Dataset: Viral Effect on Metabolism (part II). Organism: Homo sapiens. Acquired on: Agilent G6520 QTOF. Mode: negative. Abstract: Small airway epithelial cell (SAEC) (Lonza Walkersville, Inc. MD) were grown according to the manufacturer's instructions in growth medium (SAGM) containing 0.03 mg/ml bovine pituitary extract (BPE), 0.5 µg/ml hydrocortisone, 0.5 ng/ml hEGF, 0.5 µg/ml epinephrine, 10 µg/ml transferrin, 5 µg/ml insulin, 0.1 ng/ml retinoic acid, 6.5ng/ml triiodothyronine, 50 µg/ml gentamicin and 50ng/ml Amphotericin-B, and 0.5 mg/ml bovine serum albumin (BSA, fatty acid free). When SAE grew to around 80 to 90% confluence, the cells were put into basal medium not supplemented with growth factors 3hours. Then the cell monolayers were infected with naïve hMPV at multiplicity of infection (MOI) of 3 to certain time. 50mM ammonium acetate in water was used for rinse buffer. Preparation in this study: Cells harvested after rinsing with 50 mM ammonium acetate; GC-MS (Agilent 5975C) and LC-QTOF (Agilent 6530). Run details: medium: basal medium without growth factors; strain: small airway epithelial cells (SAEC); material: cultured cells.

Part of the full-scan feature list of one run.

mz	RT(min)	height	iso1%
463.295	19.56	1.7e3	-
263.037	19.56	1.4e3	-
220.888	19.56	1.2e3	-
202.053	19.58	1.1e3	-
474.286	19.58	1.0e3	-
253.020	19.60	3.0e3	-
448.270	19.60	1.5e3	-
271.026	19.60	1.3e3	-
198.953	19.60	1.2e3	-
499.273	19.60	1.1e3	-
204.913	19.61	1.8e3	-
234.923	19.61	1.3e3	-
192.905	19.61	1.2e3	-
418.252	19.61	1.1e3	-
257.922	19.61	1.0e3	-
447.274	19.63	3.0e3	-
423.276	19.63	1.7e3	-
186.978	19.63	1.5e3	-
291.214	19.63	1.2e3	-
263.040	19.63	1.2e3	-
473.281	19.65	2.7e3	-
249.024	19.65	2.4e3	-
271.079	19.65	1.1e3	-
624.406	19.65	1.0e3	-
409.275	19.66	1.2e3	-
171.138	19.68	1.3e3	-
235.181	19.68	1.2e3	-
312.986	19.68	1.2e3	29
1177.239	19.68	1.0e3	-
253.216	19.68	1.0e3	-
119.136	19.68	9.6e2	-
284.267	19.70	1.8e3	-
132.997	19.70	1.5e3	-
487.281	19.70	1.3e3	-
304.170	19.70	1.1e3	-
489.278	19.71	1.7e3	-
432.265	19.71	1.4e3	-
253.071	19.73	1.4e3	-
297.201	19.73	1.3e3	-
256.236	19.75	2.5e3	-
270.880	19.75	1.3e3	-
583.343	19.75	1.2e3	-
519.933	19.76	1.6e3	-
402.010	19.76	1.6e3	-
196.993	19.76	1.6e3	-
365.235	19.76	1.5e3	-
480.980	19.78	1.1e3	-
210.917	19.80	2.3e3	-
483.964	19.83	2.9e3	-
526.922	19.85	1.6e3	-
134.972	19.86	1.5e3	-
542.897	19.86	1.2e3	-
520.917	19.88	2.3e3	-
526.915	19.88	1.6e3	-
484.964	19.88	1.0e3	-
402.994	19.90	3.0e3	17
297.203	19.90	1.1e3	-
744.084	19.91	1.4e3	-
505.456	19.91	1.2e3	-
564.945	19.91	1.2e3	-
354.856	19.93	1.0e3	-
645.924	19.96	1.8e3	-
176.980	19.96	1.3e3	-
171.136	19.96	1.1e3	-
535.952	19.96	1.1e3	52
254.957	19.96	9.7e2	-
545.945	19.98	1.7e3	-
528.459	19.98	1.3e3	-
158.926	20.00	2.6e3	-
623.943	20.00	2.6e3	39
517.472	20.00	1.9e3	29
547.943	20.00	1.8e3	-
116.999	20.00	1.0e3	-
253.217	20.00	1.0e3	-
210.921	20.01	1.8e3	-
264.476	20.01	1.1e3	-
1034.986	20.01	1.0e3	-
214.916	20.01	9.6e2	-
516.020	20.03	1.3e3	-
477.329	20.03	1.1e3	-
241.216	20.03	1.1e3	-
520.997	20.03	9.6e2	-
538.954	20.03	9.6e2	-
392.903	20.05	2.7e3	-
311.468	20.05	1.3e3	-
932.285	20.05	1.2e3	57
567.921	20.05	1.1e3	-
350.457	20.05	1.1e3	-
235.183	20.05	1.0e3	-
760.193	20.06	1.5e3	47
609.955	20.06	1.1e3	-
346.055	20.10	2.8e3	-
408.010	20.10	2.0e3	-
198.956	20.10	1.3e3	-
521.004	20.10	1.2e3	-
191.019	20.10	1.0e3	-
301.234	20.10	9.7e2	-
661.901	20.11	1.5e3	-
463.294	20.11	1.3e3	-
447.999	20.13	2.4e3	-
588.976	20.13	1.4e3	-
489.283	20.15	1.2e3	-
581.900	20.15	1.1e3	-
232.177	20.15	9.8e2	-
171.138	20.16	1.2e3	-
186.978	20.18	1.4e3	-
115.076	20.18	9.7e2	-
270.880	20.20	1.1e3	-
123.034	20.21	1.2e3	-
418.250	20.25	1.2e3	-
241.218	20.26	1.1e3	-
173.077	20.26	9.9e2	-
365.235	20.28	1.4e3	-
609.351	20.30	1.5e3	-
312.987	20.31	1.2e3	-
286.910	20.35	1.6e3	-
214.913	20.38	9.9e2	-
450.314	20.40	1.9e3	-
188.939	20.40	1.2e3	-
134.973	20.41	1.1e3	-
339.032	20.41	9.7e2	-
186.979	20.45	1.7e3	-
461.285	20.45	1.5e3	-
112.984	20.45	1.1e3	-
263.038	20.50	1.4e3	-
275.105	20.50	1.4e3	-
583.342	20.50	1.1e3	-
487.280	20.50	1.0e3	-
364.238	20.51	1.7e3	-
338.893	20.51	1.0e3	-
220.887	20.51	9.8e2	-
473.280	20.53	2.3e3	-
475.301	20.53	1.2e3	-
435.286	20.55	2.6e3	-
359.202	20.55	1.0e3	-
143.107	20.56	1.3e3	-
477.331	20.56	9.6e2	-
325.021	20.60	1.3e3	-
365.238	20.60	1.3e3	-
338.986	20.60	1.0e3	-
202.054	20.61	1.1e3	-
132.999	20.61	1.1e3	-
176.931	20.63	1.6e3	-
489.276	20.63	1.6e3	-
116.072	20.63	1.4e3	-
591.336	20.63	1.3e3	-
419.271	20.63	1.0e3	-
214.912	20.65	1.3e3	-
116.999	20.66	1.2e3	-
391.251	20.68	1.3e3	-
364.237	20.70	1.8e3	-
259.921	20.70	1.1e3	-
257.924	20.73	1.6e3	-
463.287	20.73	1.5e3	46
198.957	20.73	1.2e3	-
123.034	20.73	1.2e3	-
461.289	20.75	1.6e3	-
271.024	20.75	1.3e3	-
196.993	20.78	1.5e3	-
255.024	20.80	9.6e2	-
365.233	20.81	1.4e3	-
489.274	20.81	1.3e3	-
358.879	20.81	1.0e3	-
359.201	20.81	1.0e3	-
347.211	20.81	9.7e2	-
487.280	20.83	1.1e3	-
419.270	20.83	9.7e2	-
173.078	20.85	1.1e3	-
474.283	20.85	9.9e2	-
297.201	20.86	1.5e3	-
983.997	20.86	1.4e3	-
448.266	20.86	1.2e3	-
375.179	20.86	1.1e3	-
271.028	20.88	1.7e3	-
489.280	20.91	1.4e3	-
168.965	20.93	1.0e3	-
304.172	20.95	1.1e3	-
202.053	20.95	1.0e3	-
475.300	20.96	1.3e3	-
198.957	21.01	1.2e3	-
581.922	21.03	1.5e3	-
271.474	21.05	1.1e3	-
559.938	21.06	2.4e3	-
255.025	21.06	9.7e2	-
565.940	21.08	1.6e3	31
463.990	21.08	1.6e3	-
583.340	21.08	1.2e3	-
440.872	21.08	1.0e3	-
232.179	21.08	9.7e2	-
477.332	21.13	1.2e3	-
461.284	21.15	1.5e3	-
365.235	21.15	1.3e3	-
134.974	21.15	1.3e3	-
249.025	21.16	2.7e3	-
271.027	21.16	1.4e3	-
271.081	21.18	1.2e3	-
304.170	21.18	9.7e2	-
198.953	21.23	1.6e3	-
215.036	21.23	1.0e3	-
254.902	21.26	1.1e3	-
